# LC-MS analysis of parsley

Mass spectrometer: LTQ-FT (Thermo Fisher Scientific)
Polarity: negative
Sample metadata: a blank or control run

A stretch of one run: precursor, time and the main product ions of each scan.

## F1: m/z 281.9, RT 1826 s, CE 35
- Large: 235.9
- Medium: 238.0
- Small: 234.2,245.8,254.0,263.8

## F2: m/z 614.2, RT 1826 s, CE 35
- Large: 469.6,501.1,551.8,586.0,597.0,598.9
- Medium: 547.2,549.7,556.8,567.5,568.2,570.5,605.9

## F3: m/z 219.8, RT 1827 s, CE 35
- Large: 201.8
- Medium: 175.0,201.1,205.1,219.9
- Small: 172.9,176.1,181.7,184.1,189.9

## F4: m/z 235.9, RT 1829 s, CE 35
- Large: 145.9
- Medium: 192.0
- Small: 191.3,221.0

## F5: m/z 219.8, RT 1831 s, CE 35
- Large: 201.0,201.9
- Medium: 173.1,174.2,176.0,204.7
- Small: 83.0,120.0,127.0,175.0,183.1,219.8

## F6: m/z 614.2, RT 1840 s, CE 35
- Large: 518.0,522.1,539.6,596.3
- Medium: 513.9,542.8,549.8,568.3,570.5,586.4,587.2,595.6,613.8

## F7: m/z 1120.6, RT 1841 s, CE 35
- Large: 1102.7

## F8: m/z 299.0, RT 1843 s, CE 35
- Large: 253.1
- Small: 281.1

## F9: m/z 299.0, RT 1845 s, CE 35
- Large: 253.0
- Small: 255.0,281.0

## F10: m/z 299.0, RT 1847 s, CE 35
- Large: 253.1
- Small: 206.8,255.1,281.0

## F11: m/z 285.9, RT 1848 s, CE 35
- Large: 240.0
- Small: 197.9,201.2,214.0,242.0,247.9,257.2,258.6,267.2,267.9,269.1

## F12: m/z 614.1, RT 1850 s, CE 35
- Large: 567.6,587.8,596.0,605.3,606.0
- Medium: 508.0,529.9,551.0,552.1,568.8,580.4,585.5,586.8,596.7,599.9

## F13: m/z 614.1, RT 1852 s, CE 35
- Large: 478.0,551.7,567.8,577.6,596.4,599.4,604.5
- Medium: 448.1,467.9,479.6,529.4,546.0,550.1,569.6,570.9,584.8,587.0,597.3

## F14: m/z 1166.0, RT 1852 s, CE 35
- Large: 1005.9,1135.0
- Medium: 470.4,1157.8
- Small: 1108.5

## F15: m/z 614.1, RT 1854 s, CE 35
- Large: 545.6,554.5,567.6,596.8,604.8
- Medium: 552.9,570.7,613.7

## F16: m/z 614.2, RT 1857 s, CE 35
- Large: 230.0,555.7,556.7,567.8,579.2,588.7,595.8,596.8,597.4
- Medium: 540.1,547.1,586.4

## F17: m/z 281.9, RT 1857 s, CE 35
- Large: 235.9
- Medium: 246.0
- Small: 219.2,264.1

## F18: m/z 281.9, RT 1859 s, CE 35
- Large: 236.0
- Small: 238.0,246.0,263.9

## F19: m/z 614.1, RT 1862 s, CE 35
- Large: 568.0,569.1,578.6,590.5,600.0
- Medium: 281.4,517.6,523.7,525.5,543.0,550.1,569.9,572.4,595.8
- Small: 575.7

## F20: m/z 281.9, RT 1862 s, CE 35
- Large: 236.0
- Medium: 238.1,264.0
- Small: 245.8

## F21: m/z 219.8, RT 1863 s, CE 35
- Large: 201.2,202.0
- Medium: 174.2
- Small: 175.1,175.9,203.2,205.0,219.9

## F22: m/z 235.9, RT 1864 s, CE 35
- Large: 145.8
- Medium: 191.8
- Small: 217.1,218.1,221.1

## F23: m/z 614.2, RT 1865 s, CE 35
- Large: 513.9,546.0,559.8,567.9,569.0,582.8,594.0
- Medium: 530.9,554.8,594.8,596.1
- Small: 525.6

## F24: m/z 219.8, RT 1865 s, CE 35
- Large: 201.2,202.0
- Medium: 176.0,220.1
- Small: 80.9,158.9,173.8,204.9

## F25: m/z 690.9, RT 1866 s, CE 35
- Large: 672.9
- Medium: 406.1,646.3,647.2,682.0

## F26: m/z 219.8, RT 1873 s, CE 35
- Large: 201.1,202.0
- Medium: 174.0,175.8
- Small: 88.9,146.9,173.2,204.7,220.0

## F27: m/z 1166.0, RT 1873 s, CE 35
- Large: 1006.0,1165.8
- Medium: 1119.7
- Small: 877.3

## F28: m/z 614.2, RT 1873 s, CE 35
- Large: 596.2
- Medium: 462.3,545.6,559.5,567.8,594.8,597.0,605.0,613.9
- Small: 523.9,547.0,561.0,592.2

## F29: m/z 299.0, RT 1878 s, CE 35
- Large: 253.0
- Small: 255.0,279.1,280.9

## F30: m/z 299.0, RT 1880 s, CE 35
- Large: 253.0
- Small: 207.0

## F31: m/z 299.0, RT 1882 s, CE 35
- Large: 253.1
- Small: 255.1,281.2

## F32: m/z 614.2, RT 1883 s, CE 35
- Large: 595.7,605.6
- Medium: 273.2,429.4,468.1,510.1,571.0

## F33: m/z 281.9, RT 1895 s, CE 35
- Large: 235.9
- Medium: 246.0,263.9
- Small: 181.9,238.1,254.2

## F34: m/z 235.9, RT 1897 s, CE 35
- Large: 146.0
- Medium: 191.8
- Small: 101.9,147.8,190.2,206.9,217.0,221.0

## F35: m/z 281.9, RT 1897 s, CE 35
- Large: 235.9
- Medium: 263.9
- Small: 237.9,245.9

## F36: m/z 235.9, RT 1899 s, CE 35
- Large: 145.9
- Medium: 191.8
- Small: 147.9,190.0,220.8

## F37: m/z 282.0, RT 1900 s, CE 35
- Large: 236.0
- Medium: 237.8
- Small: 239.3,245.9,253.7,263.9

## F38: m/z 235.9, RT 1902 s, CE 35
- Large: 145.9
- Medium: 191.9
- Small: 217.1,220.8

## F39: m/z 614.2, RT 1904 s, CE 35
- Large: 546.1,586.9,591.9,595.9
- Medium: 358.1,465.8,475.9,530.0,539.0,546.9,566.9,567.6,568.7,578.1,614.4
- Small: 469.8,563.9,597.8

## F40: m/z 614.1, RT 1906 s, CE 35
- Large: 568.2
- Medium: 426.0,485.0,486.7,522.2,526.5,539.0,539.8,552.4,561.2,569.6,599.0,605.4
- Small: 546.0,567.5,595.6

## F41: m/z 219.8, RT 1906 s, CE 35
- Large: 201.1,201.9
- Medium: 204.9
- Small: 138.9,148.9,149.9,175.9,184.0,191.7

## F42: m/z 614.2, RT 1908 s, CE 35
- Large: 487.2,524.7,529.0,545.8,552.2,567.9,570.2,585.0,596.8
- Medium: 287.8,567.1,596.0

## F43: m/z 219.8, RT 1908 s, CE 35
- Large: 201.0,201.8
- Medium: 173.1,175.9,204.9,219.7
- Small: 145.7,173.9,174.9,177.2,183.7,186.1

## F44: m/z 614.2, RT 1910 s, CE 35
- Large: 568.0,581.9,588.8,604.8
- Medium: 540.6,592.7,595.9
- Small: 524.7,567.3

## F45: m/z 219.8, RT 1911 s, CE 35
- Large: 201.9
- Medium: 201.3
- Small: 145.1,159.7,175.8,183.1,185.3,204.8,219.8

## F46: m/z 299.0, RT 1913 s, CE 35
- Large: 253.1
- Small: 207.1,281.1

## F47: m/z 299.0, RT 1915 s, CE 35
- Large: 253.1
- Small: 254.8,281.0

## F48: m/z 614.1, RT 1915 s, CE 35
- Large: 526.0,569.9,595.6
- Medium: 479.7,491.2,507.2,522.9,529.1,540.7,546.2,563.9,568.0,577.9,607.8
- Small: 569.1

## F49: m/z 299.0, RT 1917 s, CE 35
- Large: 253.1
- Small: 280.9

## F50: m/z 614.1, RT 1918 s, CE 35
- Large: 567.8,595.9,605.3
- Medium: 521.8,557.8,569.1,570.9,577.2,583.9,597.6
- Small: 549.9,565.8

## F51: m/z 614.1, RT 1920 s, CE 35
- Large: 528.8,560.2,583.9,590.4,596.3,598.9,606.0,608.8
- Medium: 412.6,525.0,545.9,555.7,567.8,568.9,569.7,603.7
- Small: 579.4

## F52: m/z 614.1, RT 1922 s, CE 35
- Large: 568.0,591.3
- Medium: 265.2,570.5,578.1,582.2,590.5,596.4,597.2
- Small: 501.0

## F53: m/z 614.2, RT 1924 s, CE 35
- Large: 528.8,542.7,546.9,549.9,566.6,567.9,569.0,569.8,578.1,587.4,596.0,598.9
- Medium: 358.2,523.7,552.8,585.6,593.6
- Small: 513.8

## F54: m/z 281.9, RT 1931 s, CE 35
- Large: 235.9
- Small: 237.0,238.0,252.1,263.0,264.0

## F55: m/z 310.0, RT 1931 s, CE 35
- Large: 266.0
- Medium: 265.0,294.9
- Small: 217.9,237.1,242.3,264.3,291.9,293.2

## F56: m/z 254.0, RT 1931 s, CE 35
- Large: 208.1,236.0
- Medium: 206.9,209.0,210.1,217.8
- Small: 196.6,226.0,239.0,240.1

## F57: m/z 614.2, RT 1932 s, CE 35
- Large: 595.6,604.4
- Medium: 502.9,526.9,535.9,558.2,560.2,567.7,578.2,581.5
- Small: 562.3,596.6

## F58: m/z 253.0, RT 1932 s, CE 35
- Large: 207.1
- Medium: 209.1

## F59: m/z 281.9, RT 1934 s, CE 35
- Large: 236.0
- Medium: 237.9
- Small: 237.0,245.9,264.0

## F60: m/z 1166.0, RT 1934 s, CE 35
- Large: 1006.0
- Medium: 470.0
- Small: 906.3

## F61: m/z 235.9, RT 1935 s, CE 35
- Large: 145.9,191.8
- Medium: 147.9,221.0
- Small: 216.8,218.1

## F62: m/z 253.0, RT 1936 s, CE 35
- Large: 207.0
- Medium: 209.1

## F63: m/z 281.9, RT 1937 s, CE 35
- Large: 236.0
- Medium: 238.0
- Small: 235.4,237.0,246.1,264.0
